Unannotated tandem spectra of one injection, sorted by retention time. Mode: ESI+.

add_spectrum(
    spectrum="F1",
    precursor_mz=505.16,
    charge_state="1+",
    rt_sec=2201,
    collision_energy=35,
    ms2=[(253.21, 1000), (329.21, 192), (446.23, 23), (487.20, 38), (496.56, 48)]
)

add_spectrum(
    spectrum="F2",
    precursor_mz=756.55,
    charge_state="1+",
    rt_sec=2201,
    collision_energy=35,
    ms2=[(441.21, 232), (453.31, 115), (478.31, 300), (491.49, 83), (496.37, 725), (500.33, 1000), (518.45, 27), (530.68, 208), (573.04, 55), (600.33, 51), (601.56, 97), (738.35, 188)]
)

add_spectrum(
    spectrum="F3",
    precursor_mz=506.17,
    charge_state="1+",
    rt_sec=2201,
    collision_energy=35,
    ms2=[(170.25, 81), (175.37, 69), (253.15, 425), (254.32, 1000), (258.91, 46), (263.89, 274), (289.21, 121), (295.05, 65), (300.12, 61), (307.27, 56), (330.15, 366), (338.30, 61), (358.31, 49), (385.27, 77), (413.63, 49), (417.78, 326), (432.30, 94), (433.30, 136), (435.65, 137), (469.67, 102), (478.44, 160), (488.17, 498)]
)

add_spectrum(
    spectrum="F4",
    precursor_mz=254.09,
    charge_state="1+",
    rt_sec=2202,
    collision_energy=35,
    ms2=[(103.48, 27), (104.21, 31), (107.23, 43), (129.21, 68), (130.26, 87), (151.16, 1000), (152.23, 461), (153.21, 52), (167.25, 22), (170.29, 30), (182.70, 31), (186.34, 40), (191.16, 22), (197.28, 21), (198.24, 62), (210.16, 20), (225.14, 35), (226.33, 172), (238.99, 295), (240.31, 24)]
)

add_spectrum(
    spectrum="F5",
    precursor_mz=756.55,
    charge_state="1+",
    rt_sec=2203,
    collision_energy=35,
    ms2=[(262.24, 66), (289.34, 52), (478.18, 596), (494.15, 188), (496.32, 693), (500.35, 1000), (505.30, 74), (506.15, 51), (518.66, 195), (573.82, 90), (594.04, 119), (600.32, 172), (601.08, 67), (615.43, 105), (658.39, 73), (685.02, 72), (710.23, 49)]
)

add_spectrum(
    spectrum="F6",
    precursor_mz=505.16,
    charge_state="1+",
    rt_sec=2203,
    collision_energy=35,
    ms2=[(253.15, 725), (305.31, 83), (308.22, 100), (311.17, 113), (323.25, 95), (329.12, 1000), (349.98, 107), (358.08, 162), (358.72, 91), (391.76, 109), (411.24, 95), (424.15, 144), (431.39, 325), (433.39, 182), (446.27, 107), (456.43, 161), (457.39, 88), (473.74, 136), (474.50, 332), (477.46, 85), (482.65, 95), (487.30, 350)]
)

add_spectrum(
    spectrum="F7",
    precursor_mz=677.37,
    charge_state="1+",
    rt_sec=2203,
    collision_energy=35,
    ms2=[(315.18, 112), (336.95, 56), (382.46, 195), (407.20, 407), (424.90, 1000), (440.87, 100), (461.35, 140), (465.12, 485), (495.07, 213), (500.69, 90), (536.34, 81), (565.81, 437), (579.92, 154), (596.39, 55), (605.38, 63), (616.93, 79), (632.53, 616), (634.29, 111), (638.79, 134)]
)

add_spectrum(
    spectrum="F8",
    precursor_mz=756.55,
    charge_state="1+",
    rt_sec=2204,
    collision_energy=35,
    ms2=[(314.60, 81), (441.38, 42), (471.22, 169), (478.67, 202), (492.43, 46), (496.23, 701), (500.28, 1000), (502.38, 84), (573.42, 39), (600.49, 276), (601.69, 94), (614.90, 72), (629.78, 449)]
)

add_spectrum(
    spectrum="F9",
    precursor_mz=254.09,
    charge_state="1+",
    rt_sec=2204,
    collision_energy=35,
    ms2=[(103.29, 28), (129.41, 58), (130.26, 42), (151.12, 1000), (152.20, 409), (153.29, 21), (167.30, 33), (168.24, 46), (179.17, 29), (180.18, 24), (197.30, 20), (225.03, 34), (226.27, 59), (238.60, 157), (239.49, 33), (240.19, 27)]
)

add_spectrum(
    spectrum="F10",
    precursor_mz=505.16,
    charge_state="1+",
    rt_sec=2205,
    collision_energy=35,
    ms2=[(253.18, 41), (260.25, 24), (310.24, 22), (329.14, 1000), (339.66, 40), (344.21, 35), (347.12, 27), (358.26, 51), (365.10, 32), (376.95, 150), (388.44, 26), (389.96, 25), (399.66, 61), (412.13, 45), (431.04, 155), (432.98, 149), (442.15, 31), (458.64, 24), (462.17, 58), (469.12, 40), (473.29, 24), (487.30, 75)]
)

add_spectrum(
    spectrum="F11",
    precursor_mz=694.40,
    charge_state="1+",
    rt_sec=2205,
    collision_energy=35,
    ms2=[(243.04, 169), (249.23, 115), (261.23, 313), (316.09, 120), (353.23, 252), (358.18, 168), (415.29, 104), (416.13, 135), (461.32, 88), (494.07, 140), (497.58, 114), (514.64, 178), (522.22, 159), (553.18, 710), (553.84, 444), (596.37, 1000), (613.49, 189), (614.51, 184), (633.35, 107), (640.70, 147), (675.94, 201), (685.47, 351)]
)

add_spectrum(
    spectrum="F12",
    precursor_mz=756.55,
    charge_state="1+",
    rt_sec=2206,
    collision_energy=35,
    ms2=[(367.52, 68), (454.62, 128), (478.34, 508), (496.34, 696), (497.16, 71), (500.29, 1000), (504.31, 83), (518.29, 79), (573.33, 55), (584.51, 193), (601.23, 303), (728.68, 460)]
)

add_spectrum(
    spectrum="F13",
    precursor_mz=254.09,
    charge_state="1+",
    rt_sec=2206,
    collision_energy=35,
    ms2=[(103.43, 31), (129.29, 150), (151.14, 1000), (152.24, 359), (169.34, 30), (184.89, 30), (186.20, 31), (197.15, 82), (198.26, 44), (211.08, 27), (212.15, 23), (224.29, 21), (225.20, 64), (226.10, 91), (238.28, 59), (239.09, 130), (251.22, 26)]
)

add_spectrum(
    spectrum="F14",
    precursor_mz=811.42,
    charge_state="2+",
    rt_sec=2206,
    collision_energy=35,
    ms2=[(308.20, 34), (665.72, 41), (666.46, 144), (680.25, 508), (681.00, 145), (722.82, 140), (723.57, 49), (727.65, 42), (728.38, 30), (736.77, 1000), (737.46, 307), (788.45, 249), (793.54, 102), (995.46, 37), (1065.45, 45), (1066.46, 62), (1164.54, 101), (1165.54, 196), (1166.64, 55), (1221.55, 30), (1222.54, 76), (1223.58, 31)]
)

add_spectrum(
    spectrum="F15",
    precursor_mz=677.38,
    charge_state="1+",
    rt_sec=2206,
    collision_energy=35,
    ms2=[(383.34, 267), (423.32, 267), (425.10, 587), (473.09, 229), (475.87, 103), (479.51, 679), (523.99, 272), (552.23, 176), (574.52, 412), (595.62, 512), (612.63, 54), (621.11, 66), (629.87, 181), (630.78, 1000), (641.18, 577), (647.88, 350), (659.50, 54), (661.98, 123)]
)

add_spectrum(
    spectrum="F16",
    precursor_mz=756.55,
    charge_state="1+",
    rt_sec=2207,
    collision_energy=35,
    ms2=[(396.12, 130), (419.33, 37), (456.22, 52), (477.14, 143), (478.21, 1000), (496.09, 461), (500.35, 625), (502.51, 34), (518.16, 159), (519.41, 80), (573.49, 92), (600.44, 349), (614.47, 211), (685.00, 59)]
)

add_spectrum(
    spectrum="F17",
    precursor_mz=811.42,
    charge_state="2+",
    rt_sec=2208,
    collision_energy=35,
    ms2=[(308.24, 34), (666.27, 183), (667.07, 33), (680.20, 472), (681.03, 140), (722.37, 27), (723.16, 140), (728.49, 27), (736.78, 1000), (737.53, 289), (788.31, 151), (789.00, 83), (793.44, 84), (801.93, 30), (1065.55, 45), (1066.50, 89), (1164.57, 111), (1165.54, 228), (1166.59, 57), (1221.54, 40), (1222.55, 85), (1223.46, 31)]
)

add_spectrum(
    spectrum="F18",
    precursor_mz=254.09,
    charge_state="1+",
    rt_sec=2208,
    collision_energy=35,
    ms2=[(105.25, 22), (107.28, 21), (129.24, 98), (130.22, 52), (151.14, 1000), (152.24, 314), (167.33, 27), (179.27, 35), (194.45, 26), (197.31, 58), (198.35, 31), (225.31, 48), (226.26, 86), (236.13, 23), (238.08, 121), (239.17, 100), (240.11, 23)]
)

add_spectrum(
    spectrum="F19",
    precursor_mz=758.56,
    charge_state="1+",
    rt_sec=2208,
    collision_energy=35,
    ms2=[(243.15, 158), (248.94, 125), (281.04, 347), (285.32, 82), (306.43, 156), (317.38, 107), (419.22, 104), (424.41, 321), (429.34, 112), (437.13, 120), (472.76, 136), (476.83, 180), (478.20, 213), (497.34, 438), (500.33, 242), (573.45, 95), (578.66, 81), (617.38, 1000), (654.07, 216), (715.21, 250), (728.50, 177), (740.29, 88)]
)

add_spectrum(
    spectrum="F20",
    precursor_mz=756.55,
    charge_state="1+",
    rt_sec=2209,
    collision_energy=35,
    ms2=[(337.37, 217), (369.20, 52), (476.42, 127), (478.29, 464), (496.31, 308), (500.38, 1000), (530.49, 225), (573.69, 267), (584.29, 135), (600.59, 607), (601.45, 71), (674.72, 271), (678.38, 69), (738.39, 117)]
)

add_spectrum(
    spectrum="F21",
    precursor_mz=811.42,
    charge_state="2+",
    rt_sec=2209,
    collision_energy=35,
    ms2=[(308.15, 31), (666.22, 115), (680.23, 525), (680.93, 164), (722.89, 166), (727.70, 42), (728.52, 39), (736.74, 1000), (737.45, 279), (788.32, 175), (788.95, 55), (793.55, 151), (994.50, 37), (995.42, 30), (1065.40, 55), (1066.49, 74), (1164.54, 76), (1165.48, 175), (1166.56, 64), (1221.45, 38), (1222.54, 93), (1223.58, 32)]
)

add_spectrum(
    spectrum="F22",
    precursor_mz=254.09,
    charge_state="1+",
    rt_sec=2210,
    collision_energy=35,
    ms2=[(95.27, 40), (103.29, 54), (107.14, 29), (129.36, 151), (130.34, 47), (141.19, 38), (151.10, 1000), (152.22, 360), (155.31, 42), (167.11, 33), (180.38, 33), (182.07, 39), (185.39, 51), (186.32, 42), (197.09, 49), (219.35, 36), (224.57, 58), (225.30, 43), (226.34, 66), (236.08, 33), (237.98, 106), (239.12, 96)]
)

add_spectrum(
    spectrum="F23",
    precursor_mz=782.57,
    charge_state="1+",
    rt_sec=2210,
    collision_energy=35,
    ms2=[(317.36, 159), (500.32, 1000), (502.39, 293), (504.60, 187), (520.08, 255), (526.03, 183), (597.27, 343), (598.64, 217), (620.46, 167), (634.75, 355), (638.36, 171), (641.61, 491), (651.55, 920), (670.52, 140), (700.98, 663), (708.00, 605), (723.26, 370), (723.90, 730), (735.78, 140), (738.76, 177), (759.54, 566), (764.37, 192)]
)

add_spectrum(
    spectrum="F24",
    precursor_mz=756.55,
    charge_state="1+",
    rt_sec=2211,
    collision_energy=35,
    ms2=[(347.12, 87), (419.32, 59), (446.48, 143), (478.32, 1000), (479.37, 38), (491.41, 89), (496.29, 774), (500.36, 393), (502.72, 48), (518.27, 68), (520.14, 73), (525.66, 32), (573.16, 265), (600.60, 579), (601.49, 224), (614.70, 156), (710.08, 237)]
)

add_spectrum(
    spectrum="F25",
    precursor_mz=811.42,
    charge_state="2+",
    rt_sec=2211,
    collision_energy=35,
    ms2=[(308.26, 41), (439.24, 32), (666.24, 153), (666.92, 37), (671.69, 37), (679.74, 87), (680.52, 532), (722.74, 98), (723.48, 52), (728.07, 70), (736.77, 1000), (737.42, 290), (788.56, 212), (793.69, 78), (794.52, 36), (995.37, 39), (1065.37, 39), (1066.38, 80), (1164.74, 86), (1165.62, 177), (1166.71, 47), (1222.52, 86)]
)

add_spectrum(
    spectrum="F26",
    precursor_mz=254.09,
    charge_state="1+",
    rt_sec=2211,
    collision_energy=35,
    ms2=[(103.24, 29), (129.14, 127), (130.28, 39), (151.13, 1000), (152.19, 402), (156.29, 21), (167.21, 24), (168.26, 44), (169.34, 33), (178.09, 24), (179.17, 31), (182.18, 22), (185.38, 31), (197.19, 62), (209.18, 21), (225.15, 131), (226.23, 38), (235.72, 41), (238.19, 104), (239.15, 117)]
)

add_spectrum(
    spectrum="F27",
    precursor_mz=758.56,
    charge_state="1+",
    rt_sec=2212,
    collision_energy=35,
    ms2=[(213.26, 91), (281.44, 188), (313.25, 196), (394.19, 323), (437.36, 160), (453.45, 312), (479.46, 573), (480.09, 148), (496.22, 123), (497.42, 187), (498.31, 396), (501.23, 168), (502.52, 615), (549.47, 77), (573.40, 562), (617.44, 1000), (698.00, 338), (702.30, 309), (712.35, 96), (715.02, 107), (725.98, 109), (740.82, 152)]
)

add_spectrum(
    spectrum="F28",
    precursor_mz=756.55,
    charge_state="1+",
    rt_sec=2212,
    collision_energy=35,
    ms2=[(439.52, 70), (477.08, 85), (478.35, 200), (492.06, 44), (495.57, 131), (496.44, 584), (500.27, 1000), (520.59, 95), (573.76, 35), (599.43, 213), (600.30, 366), (601.45, 97), (609.33, 223), (682.78, 580), (739.54, 36)]
)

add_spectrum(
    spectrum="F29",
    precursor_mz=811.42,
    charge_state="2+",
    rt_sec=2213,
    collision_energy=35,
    ms2=[(666.25, 91), (667.05, 43), (671.93, 24), (679.81, 80), (680.45, 404), (681.53, 32), (722.74, 112), (728.06, 51), (736.90, 1000), (737.98, 32), (788.41, 159), (793.17, 30), (793.84, 44), (802.05, 25), (995.51, 34), (1065.40, 39), (1066.49, 63), (1164.58, 62), (1165.54, 137), (1166.62, 25), (1221.57, 25), (1222.60, 89)]
)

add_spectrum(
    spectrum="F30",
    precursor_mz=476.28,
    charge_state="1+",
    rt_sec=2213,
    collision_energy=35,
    ms2=[(335.29, 1000), (458.12, 31)]
)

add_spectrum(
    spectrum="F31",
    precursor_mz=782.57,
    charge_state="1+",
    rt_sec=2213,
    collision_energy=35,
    ms2=[(385.74, 846), (470.34, 516), (478.25, 278), (500.52, 1000), (502.23, 684), (502.85, 340), (504.30, 347), (520.50, 282), (569.47, 778), (570.34, 266), (610.03, 430), (620.00, 263), (642.60, 712), (672.38, 744), (693.84, 473), (702.87, 198), (703.81, 455), (707.95, 606), (721.40, 261), (756.69, 256), (757.36, 333), (764.28, 460)]
)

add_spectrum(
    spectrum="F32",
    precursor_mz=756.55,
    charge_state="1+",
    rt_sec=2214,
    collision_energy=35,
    ms2=[(317.35, 300), (478.53, 706), (496.27, 1000), (500.36, 483), (502.48, 41), (518.33, 69), (519.10, 90), (599.49, 294), (600.46, 558), (609.71, 88), (614.46, 46), (615.57, 74), (663.35, 61), (692.83, 53), (694.86, 43)]
)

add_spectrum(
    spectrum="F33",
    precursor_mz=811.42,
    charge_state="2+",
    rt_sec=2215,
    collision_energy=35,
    ms2=[(666.22, 181), (666.95, 47), (680.35, 676), (681.46, 33), (722.80, 138), (723.49, 43), (728.13, 59), (736.75, 1000), (737.55, 328), (788.47, 246), (793.63, 88), (794.43, 34), (802.26, 33), (994.49, 27), (995.47, 39), (1066.52, 101), (1164.50, 89), (1165.49, 174), (1166.49, 74), (1221.59, 30), (1222.48, 56), (1223.47, 38)]
)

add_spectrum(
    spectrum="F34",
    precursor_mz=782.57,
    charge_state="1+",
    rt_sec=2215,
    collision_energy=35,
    ms2=[(382.23, 115), (456.03, 162), (500.47, 228), (502.33, 162), (503.57, 261), (504.73, 178), (515.77, 158), (520.25, 326), (522.41, 88), (597.33, 105), (599.33, 178), (620.12, 116), (629.38, 100), (641.12, 124), (652.39, 338), (682.80, 120), (687.26, 163), (707.73, 213), (708.42, 102), (736.38, 253), (750.27, 118), (764.31, 1000)]
)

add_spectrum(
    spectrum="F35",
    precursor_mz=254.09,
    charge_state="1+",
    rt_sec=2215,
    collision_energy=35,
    ms2=[(103.30, 41), (107.27, 25), (129.08, 92), (130.14, 38), (141.34, 24), (142.23, 21), (151.14, 1000), (152.21, 215), (167.23, 22), (182.33, 23), (185.27, 26), (186.19, 32), (197.34, 83), (225.30, 62), (226.24, 59), (238.19, 160), (239.12, 88)]
)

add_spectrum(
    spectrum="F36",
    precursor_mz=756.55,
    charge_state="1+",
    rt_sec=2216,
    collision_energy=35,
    ms2=[(314.54, 58), (478.46, 675), (494.51, 141), (496.31, 854), (500.25, 1000), (518.21, 54), (544.12, 65), (575.17, 66), (594.11, 302), (599.60, 36), (600.47, 368), (601.53, 217), (615.70, 151), (702.57, 86), (738.48, 172), (742.14, 106)]
)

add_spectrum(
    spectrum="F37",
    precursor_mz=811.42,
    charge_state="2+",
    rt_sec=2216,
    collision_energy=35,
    ms2=[(308.14, 35), (666.17, 122), (666.93, 33), (680.18, 447), (680.91, 158), (722.63, 85), (723.48, 62), (727.82, 51), (736.93, 1000), (738.06, 25), (788.53, 159), (789.30, 35), (793.52, 89), (995.39, 25), (1065.50, 29), (1066.45, 65), (1164.48, 97), (1165.44, 161), (1166.55, 43), (1221.70, 34), (1222.57, 92), (1223.54, 28)]
)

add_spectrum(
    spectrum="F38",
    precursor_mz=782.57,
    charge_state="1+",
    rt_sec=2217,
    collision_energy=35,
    ms2=[(281.53, 421), (319.08, 496), (488.09, 323), (500.54, 1000), (501.39, 788), (502.14, 266), (522.38, 379), (525.41, 292), (597.27, 710), (641.31, 270), (668.48, 324), (670.08, 385), (684.64, 629), (694.14, 891), (699.33, 361), (704.24, 277), (708.35, 455), (739.09, 535), (739.83, 929), (746.16, 386), (755.72, 622), (764.65, 484)]
)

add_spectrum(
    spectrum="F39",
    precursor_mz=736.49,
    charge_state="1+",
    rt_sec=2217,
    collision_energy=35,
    ms2=[(595.32, 1000)]
)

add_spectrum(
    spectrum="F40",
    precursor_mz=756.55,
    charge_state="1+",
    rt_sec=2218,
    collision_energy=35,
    ms2=[(347.13, 64), (478.46, 312), (496.35, 604), (500.27, 1000), (518.31, 280), (573.22, 259), (599.58, 271), (600.61, 309), (709.95, 156), (738.06, 85)]
)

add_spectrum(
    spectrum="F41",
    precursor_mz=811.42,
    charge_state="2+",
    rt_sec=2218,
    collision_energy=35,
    ms2=[(666.22, 167), (667.03, 58), (679.81, 91), (680.44, 531), (722.75, 150), (723.45, 62), (727.66, 53), (728.34, 42), (736.73, 1000), (737.34, 361), (737.99, 31), (788.51, 233), (793.35, 58), (794.04, 70), (802.21, 36), (995.45, 60), (1065.42, 50), (1066.50, 77), (1164.56, 97), (1165.59, 191), (1166.48, 56), (1222.56, 114)]
)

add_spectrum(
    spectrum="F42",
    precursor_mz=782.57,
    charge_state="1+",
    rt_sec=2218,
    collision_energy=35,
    ms2=[(405.41, 191), (500.29, 574), (502.30, 886), (520.42, 1000), (522.15, 589), (525.68, 820), (536.48, 243), (550.72, 214), (582.87, 510), (590.52, 146), (597.07, 275), (599.43, 176), (610.32, 240), (620.22, 449), (694.20, 214), (699.28, 579), (708.31, 178), (721.82, 185), (723.13, 298), (736.50, 362), (765.41, 625), (782.29, 156)]
)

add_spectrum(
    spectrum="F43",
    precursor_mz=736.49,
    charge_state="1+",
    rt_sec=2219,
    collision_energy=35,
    ms2=[(595.38, 1000)]
)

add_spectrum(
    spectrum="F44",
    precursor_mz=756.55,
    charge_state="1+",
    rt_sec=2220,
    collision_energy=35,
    ms2=[(259.19, 94), (441.56, 45), (476.22, 276), (478.56, 475), (496.45, 1000), (500.23, 940), (505.39, 152), (519.42, 134), (530.12, 74), (573.89, 41), (599.51, 325), (600.59, 366), (601.33, 110), (615.33, 77), (740.41, 59)]
)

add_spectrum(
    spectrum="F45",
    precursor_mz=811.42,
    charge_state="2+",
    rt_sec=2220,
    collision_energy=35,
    ms2=[(308.21, 28), (666.25, 160), (666.97, 49), (680.18, 583), (680.91, 185), (722.95, 158), (727.72, 39), (728.38, 36), (736.74, 1000), (737.42, 278), (788.46, 256), (793.64, 96), (995.44, 47), (1065.45, 46), (1066.43, 75), (1067.63, 33), (1164.59, 106), (1165.52, 190), (1166.55, 58), (1221.64, 49), (1222.57, 96), (1223.46, 32)]
)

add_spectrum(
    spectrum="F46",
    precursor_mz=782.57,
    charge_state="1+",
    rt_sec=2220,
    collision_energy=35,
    ms2=[(384.91, 270), (435.28, 376), (455.35, 288), (490.33, 181), (498.01, 263), (500.60, 246), (504.39, 426), (520.33, 358), (522.57, 235), (530.40, 157), (553.54, 501), (597.16, 384), (598.33, 220), (599.43, 168), (610.77, 497), (620.51, 462), (638.00, 208), (641.47, 1000), (649.45, 554), (653.86, 365), (723.06, 249), (764.14, 193)]
)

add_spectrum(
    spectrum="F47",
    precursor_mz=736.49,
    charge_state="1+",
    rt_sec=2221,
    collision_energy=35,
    ms2=[(594.89, 76), (595.49, 1000)]
)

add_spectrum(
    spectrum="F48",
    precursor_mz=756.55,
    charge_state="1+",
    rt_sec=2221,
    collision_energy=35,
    ms2=[(476.33, 146), (477.92, 91), (478.60, 128), (496.27, 494), (500.31, 1000), (530.63, 82), (573.64, 145), (600.29, 468), (600.95, 34), (609.21, 106), (638.88, 133), (670.61, 139), (710.19, 85), (738.54, 126)]
)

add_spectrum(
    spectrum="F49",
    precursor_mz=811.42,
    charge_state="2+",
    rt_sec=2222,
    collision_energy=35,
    ms2=[(665.99, 71), (666.63, 127), (679.89, 231), (680.50, 513), (681.36, 33), (722.69, 170), (723.44, 54), (727.99, 107), (736.39, 392), (737.02, 1000), (737.96, 33), (788.43, 285), (793.55, 135), (994.34, 31), (995.47, 34), (1065.47, 56), (1066.46, 89), (1164.68, 133), (1165.52, 192), (1166.51, 55), (1221.56, 49), (1222.57, 90)]
)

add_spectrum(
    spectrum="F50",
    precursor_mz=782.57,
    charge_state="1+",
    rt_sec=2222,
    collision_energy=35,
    ms2=[(330.27, 316), (348.55, 148), (385.35, 303), (418.37, 156), (478.52, 187), (479.21, 231), (500.30, 1000), (522.31, 190), (553.77, 454), (555.41, 155), (597.58, 374), (620.13, 282), (629.27, 819), (641.20, 538), (641.93, 305), (670.53, 680), (687.09, 180), (736.10, 411), (748.07, 294), (752.08, 195), (764.25, 725), (765.44, 317)]
)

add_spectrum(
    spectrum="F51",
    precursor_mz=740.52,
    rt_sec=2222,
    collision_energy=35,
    ms2=[(599.41, 1000)]
)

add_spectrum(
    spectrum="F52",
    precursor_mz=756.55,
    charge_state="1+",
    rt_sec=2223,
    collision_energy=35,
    ms2=[(317.22, 59), (351.16, 211), (419.16, 93), (441.28, 165), (478.47, 446), (494.50, 103), (496.31, 909), (500.30, 1000), (518.22, 632), (519.16, 461), (520.32, 117), (529.60, 93), (572.85, 241), (573.54, 61), (576.13, 183), (596.59, 118), (600.43, 463), (601.71, 304), (613.75, 74), (637.65, 128), (672.10, 295), (738.29, 166)]
)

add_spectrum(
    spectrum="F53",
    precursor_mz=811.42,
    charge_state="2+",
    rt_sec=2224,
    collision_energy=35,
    ms2=[(308.14, 26), (666.41, 161), (680.20, 451), (680.92, 171), (723.02, 125), (728.06, 63), (736.92, 1000), (737.94, 44), (788.26, 141), (789.04, 93), (793.59, 80), (801.93, 30), (995.47, 38), (1065.69, 36), (1066.47, 46), (1067.52, 29), (1164.46, 64), (1165.56, 158), (1166.63, 54), (1221.51, 27), (1222.54, 65), (1223.61, 25)]
)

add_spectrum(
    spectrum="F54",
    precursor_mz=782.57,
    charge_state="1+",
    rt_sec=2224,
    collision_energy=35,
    ms2=[(259.05, 502), (299.13, 472), (313.72, 301), (451.38, 340), (487.22, 322), (500.38, 331), (501.58, 360), (502.37, 958), (504.58, 981), (520.48, 559), (522.48, 577), (602.34, 331), (626.38, 333), (641.52, 1000), (651.45, 325), (665.62, 551), (684.74, 319), (708.09, 544), (736.40, 585), (738.37, 479), (763.05, 866), (763.89, 823)]
)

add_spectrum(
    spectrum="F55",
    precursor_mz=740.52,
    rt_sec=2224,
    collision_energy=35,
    ms2=[(599.44, 1000)]
)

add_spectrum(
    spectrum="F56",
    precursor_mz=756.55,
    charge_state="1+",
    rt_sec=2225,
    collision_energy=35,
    ms2=[(419.08, 50), (441.38, 56), (478.42, 611), (494.24, 48), (496.29, 474), (500.50, 1000), (501.14, 78), (502.41, 100), (518.66, 179), (573.19, 105), (599.48, 115), (600.53, 324), (663.57, 237), (710.16, 239)]
)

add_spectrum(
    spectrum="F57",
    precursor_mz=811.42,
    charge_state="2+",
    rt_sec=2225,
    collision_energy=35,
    ms2=[(666.15, 114), (666.93, 39), (680.18, 618), (680.99, 164), (722.81, 134), (723.61, 50), (727.72, 47), (736.74, 1000), (737.46, 342), (788.48, 276), (793.71, 120), (802.06, 44), (994.44, 42), (995.48, 33), (1065.44, 36), (1066.40, 88), (1164.54, 97), (1165.51, 165), (1166.55, 52), (1221.73, 45), (1222.56, 79), (1223.54, 35)]
)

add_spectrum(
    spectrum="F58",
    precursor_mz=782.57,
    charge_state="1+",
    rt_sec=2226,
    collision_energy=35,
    ms2=[(245.41, 347), (267.96, 265), (274.12, 262), (372.43, 1000), (387.10, 257), (409.38, 370), (494.13, 370), (500.42, 924), (501.59, 416), (502.48, 278), (504.25, 356), (520.43, 431), (522.13, 474), (597.15, 801), (610.40, 207), (702.85, 396), (708.39, 399), (723.23, 352), (745.32, 454), (750.88, 232), (763.28, 272), (764.20, 174)]
)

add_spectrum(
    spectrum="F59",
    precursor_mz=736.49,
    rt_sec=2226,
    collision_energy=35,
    ms2=[(595.45, 1000)]
)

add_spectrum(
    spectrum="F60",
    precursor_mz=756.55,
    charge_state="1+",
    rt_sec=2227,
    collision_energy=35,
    ms2=[(242.13, 85), (437.19, 179), (441.55, 56), (455.27, 40), (478.26, 926), (478.96, 195), (496.27, 1000), (500.31, 628), (518.29, 77), (568.15, 62), (573.59, 156), (599.75, 59), (600.50, 893), (601.34, 260), (614.40, 148), (615.23, 107), (695.72, 85)]
)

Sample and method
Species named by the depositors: Spinacia oleracea
Mass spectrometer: LTQ-FT (Thermo Fisher Scientific)
Sample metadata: cultivar: Wasesaradaakari; tissue: leaf; organism: Spinacia oleracea
Project: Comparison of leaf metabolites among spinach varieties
